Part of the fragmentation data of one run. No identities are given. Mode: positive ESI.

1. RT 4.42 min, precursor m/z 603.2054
strong (>30%): 603.2060
medium (5-30%): 409.1490
weak (<5%): 161.0927 165.0924 166.0970 177.0596 207.0998 410.1443 541.1943 601.2936

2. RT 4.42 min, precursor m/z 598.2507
strong (>30%): 161.0967 165.0906 207.1016
medium (5-30%): 137.0928 147.0796 162.0977 166.0923 189.0898 225.1108 387.1677

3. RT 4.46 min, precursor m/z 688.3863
strong (>30%): 191.0686 327.2545
medium (5-30%): 86.0969 126.0567 236.2109 253.2157 328.2579 345.2630 353.1789 519.2594

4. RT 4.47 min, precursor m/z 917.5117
strong (>30%): 165.0912 177.0547 915.2881
medium (5-30%): 161.0971 189.1236 207.1016 387.1670 499.2964 519.2596 675.3776

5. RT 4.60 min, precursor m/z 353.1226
strong (>30%): 191.0700
medium (5-30%): 148.0528 163.0745 192.0728
weak (<5%): 191.0307

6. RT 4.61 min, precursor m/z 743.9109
strong (>30%): 743.9105
medium (5-30%): 86.0966 177.0544 227.1411 686.8888 687.3888 735.3926 735.8952 736.3943
weak (<5%): 340.2246

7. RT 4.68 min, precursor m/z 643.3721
strong (>30%): 86.0967 497.0837 643.3715
medium (5-30%): 227.1387 423.0806 441.0916 473.7606 474.2618 539.0969 557.0995

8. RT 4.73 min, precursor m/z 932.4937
strong (>30%): 932.4893
medium (5-30%): 177.0563 230.0771 329.1469
weak (<5%): 340.2212 574.2300 929.4396

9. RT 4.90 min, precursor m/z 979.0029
strong (>30%): 163.0596 421.3451 439.3586 440.3618 457.3673 979.0034
medium (5-30%): 141.0182 145.0481 422.3498 458.3743

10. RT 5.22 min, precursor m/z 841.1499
strong (>30%): 187.1441 215.1398
medium (5-30%): 159.0910 169.1330 188.1457 197.1284 302.1727 449.2439 542.8287 783.4871

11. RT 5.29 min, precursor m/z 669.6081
strong (>30%): 622.0287
medium (5-30%): 120.0801 169.1317 189.0881 197.1263 253.1661 284.1613 453.2687 453.7779 623.0319

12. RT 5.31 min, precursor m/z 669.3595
strong (>30%): 622.0288
medium (5-30%): 70.0648 169.1347 253.1644 302.1659 453.2780 453.7743 540.0026 623.0319
weak (<5%): 120.0782

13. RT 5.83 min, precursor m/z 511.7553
strong (>30%): 141.0179 279.0399 481.0874
medium (5-30%): 159.0279 280.0595 335.0260 425.0943 500.2435 500.7489 501.2498

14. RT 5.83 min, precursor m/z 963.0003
strong (>30%): 141.0172 163.0592 423.3635 424.3653 441.3723 442.3759 500.2454 507.1327
medium (5-30%): 129.0540 203.1810

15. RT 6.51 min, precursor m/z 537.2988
strong (>30%): 104.1070 481.2329
medium (5-30%): 146.9815 335.2591 471.1821 482.2365 500.3134
weak (<5%): 86.0974 335.1884 537.2978

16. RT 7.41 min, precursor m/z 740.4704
strong (>30%): 184.0729 244.1543 482.3852
medium (5-30%): 226.1442 313.2723 483.3860 603.5318 604.5369 650.4417 740.4746

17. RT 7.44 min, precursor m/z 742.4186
strong (>30%): 184.0735 244.1562 482.3850 603.5338
medium (5-30%): 226.1452 313.2723 483.3882 575.5035 604.5362 740.4828

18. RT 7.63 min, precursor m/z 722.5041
strong (>30%): 184.0735 578.5241
medium (5-30%): 133.0868 177.1136 185.0723 247.2062 291.2313 577.5198 579.5288 722.4984

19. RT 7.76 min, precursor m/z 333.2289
strong (>30%): 184.0731
medium (5-30%): 98.9827 124.1107 124.9989 181.0278 185.0765
weak (<5%): 149.0596 240.1013

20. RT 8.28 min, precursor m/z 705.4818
strong (>30%): 184.0733
medium (5-30%): 185.0781 519.3682 643.3577 644.3615 702.4354 705.4810
weak (<5%): 497.3824 520.3688 703.4348

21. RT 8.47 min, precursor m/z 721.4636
strong (>30%): 184.0730 507.4047 577.5190 578.5209
medium (5-30%): 275.1979 313.2743 508.4080 587.4656 588.4710 605.4796

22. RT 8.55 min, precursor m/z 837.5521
strong (>30%): 184.0729 577.5193 578.5240
medium (5-30%): 239.2365 265.2535 575.5045 576.5018 579.5273 834.5849
weak (<5%): 283.0176

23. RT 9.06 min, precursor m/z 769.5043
strong (>30%): 184.0728 195.0023 629.5541
medium (5-30%): 164.0093 575.5038 603.5342 625.5104 630.5534 766.5352 769.4944

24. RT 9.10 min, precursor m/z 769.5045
strong (>30%): 184.0730 195.0024 629.5484
medium (5-30%): 164.0088 575.5002 597.4873 625.5156 630.5562 767.5408 769.5007

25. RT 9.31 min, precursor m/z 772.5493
strong (>30%): 184.0731
medium (5-30%): 185.0774 195.0033 629.5504 754.5406 755.5399
weak (<5%): 575.5026 630.5553 769.5024

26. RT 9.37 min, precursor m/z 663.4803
strong (>30%): 663.4801
weak (<5%): 184.0681 313.2685 351.2160 407.2392 519.3997 622.0210 661.4645

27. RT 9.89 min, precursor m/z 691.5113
strong (>30%): 691.5118
medium (5-30%): 184.0707 282.2806 546.4612 547.4601 573.4821 575.5054 597.4855 598.4910 689.5034

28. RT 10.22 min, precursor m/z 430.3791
strong (>30%): 165.0907
medium (5-30%): 149.0952 151.0755 163.1093 164.0819 166.0957 191.1075 205.1208 219.1399 430.3788

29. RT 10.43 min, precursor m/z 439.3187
strong (>30%): 173.0204
medium (5-30%): 174.0255 191.0294 439.3158

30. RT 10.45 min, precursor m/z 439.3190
strong (>30%): 173.0200
medium (5-30%): 174.0225 439.3174
weak (<5%): 191.0309

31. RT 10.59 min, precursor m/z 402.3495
strong (>30%): 136.0512 137.0591 138.0663 177.0906 402.3490
medium (5-30%): 149.0596 150.0664 163.0748 178.0951 191.1057

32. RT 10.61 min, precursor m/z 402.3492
strong (>30%): 136.0514 137.0593 138.0664 177.0908 402.3495
medium (5-30%): 149.0593 150.0678 163.0744 178.0945 191.1053

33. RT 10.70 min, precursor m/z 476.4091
strong (>30%): 165.0530 167.0698 431.3507 432.3565
medium (5-30%): 151.0738 168.0723 179.0731 193.0844 207.1029 221.1194

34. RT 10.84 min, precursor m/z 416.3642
strong (>30%): 151.0748
medium (5-30%): 150.0669 152.0794 177.0908 191.1063 416.3649
weak (<5%): 123.0790 164.0814 192.1098 205.1218

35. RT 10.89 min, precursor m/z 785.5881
strong (>30%): 184.0731
medium (5-30%): 185.0761 186.0777 782.5629
weak (<5%): 124.9993 146.9811 781.5582 783.5687

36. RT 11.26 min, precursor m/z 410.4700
strong (>30%): 410.4719
medium (5-30%): 109.0635
weak (<5%): 97.0648 123.0792

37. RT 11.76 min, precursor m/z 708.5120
strong (>30%): 495.2662 551.3288 552.3325 607.3919 608.3942 663.4546 664.4575
medium (5-30%): 439.2011 496.2683 665.4637

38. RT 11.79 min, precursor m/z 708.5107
strong (>30%): 495.2662 551.3278 552.3312 607.3911 608.3936 663.4508 664.4596
medium (5-30%): 496.2696 609.3973 665.4577

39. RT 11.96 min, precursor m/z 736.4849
strong (>30%): 184.0728 599.5038
medium (5-30%): 164.0084 304.2597 306.2798 573.4883 595.4674 600.5058 734.5717 736.4942

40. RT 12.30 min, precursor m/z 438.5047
strong (>30%): 438.5045
medium (5-30%): 115.9654 133.9738 436.2963

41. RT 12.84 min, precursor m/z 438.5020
strong (>30%): 438.5032
weak (<5%): 435.3034

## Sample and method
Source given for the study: food metagenome
Mass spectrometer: maXis
Setting: solid material, frozen
Method: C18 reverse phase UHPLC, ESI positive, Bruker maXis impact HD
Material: Peas_cowpeas_field_peas_or_blackeye_peas_not_dried_cooked_NS_as_to_form_NS_as_to_fat_added_in_cooking
Extract: ethanol-water (19:1)
Food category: food_source_plant
Project: GFOP - Food - Beverage - Data set 1
Repository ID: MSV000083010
